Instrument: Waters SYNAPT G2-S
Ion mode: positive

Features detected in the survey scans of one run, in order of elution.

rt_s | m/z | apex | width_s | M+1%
642 | 363.155 | 4.3e2 | 5 | -
642 | 486.179 | 4.5e2 | 11 | -
642 | 378.160 | 4.4e2 | 12 | -
643 | 400.135 | 6.1e2 | 16 | -
643 | 648.281 | 6.0e2 | 3 | -
643 | 324.142 | 5.2e2 | 1 | -
643 | 560.231 | 4.7e2 | 2 | -
643 | 338.137 | 4.2e2 | 2 | -
643 | 359.122 | 5.5e2 | 2 | -
643 | 418.147 | 4.6e2 | 3 | -
643 | 906.255 | 4.2e2 | 3 | -
644 | 501.185 | 7.1e2 | 2 | -
644 | 557.216 | 6.1e2 | 3 | -
644 | 556.232 | 4.9e2 | 13 | -
644 | 452.198 | 4.9e2 | 4 | -
644 | 652.318 | 4.4e2 | 12 | -
644 | 761.204 | 6.7e2 | 5 | -
644 | 524.215 | 6.0e2 | 1 | -
644 | 359.117 | 6.1e2 | 7 | -
644 | 348.065 | 5.1e2 | 3 | -
644 | 361.135 | 4.1e2 | 5 | -
645 | 489.183 | 4.4e2 | 10 | -
645 | 347.127 | 5.4e2 | 5 | -
645 | 524.222 | 4.7e2 | 3 | -
645 | 432.166 | 6.7e2 | 3 | -
646 | 409.181 | 4.7e2 | 5 | -
646 | 324.140 | 4.3e2 | 2 | -
646 | 430.159 | 4.2e2 | 6 | -
647 | 278.098 | 4.1e2 | 14 | -
647 | 329.098 | 7.0e2 | 2 | -
647 | 833.216 | 6.6e2 | 6 | -
647 | 272.090 | 5.0e2 | 3 | -
647 | 687.186 | 4.2e2 | 2 | -
648 | 505.224 | 4.1e2 | 12 | -
648 | 183.037 | 5.7e2 | 6 | -
648 | 493.224 | 5.7e2 | 19 | -
648 | 611.175 | 5.7e2 | 14 | -
648 | 483.248 | 4.2e2 | 9 | -
649 | 391.146 | 8.2e2 | 9 | -
649 | 364.135 | 6.3e2 | 6 | -
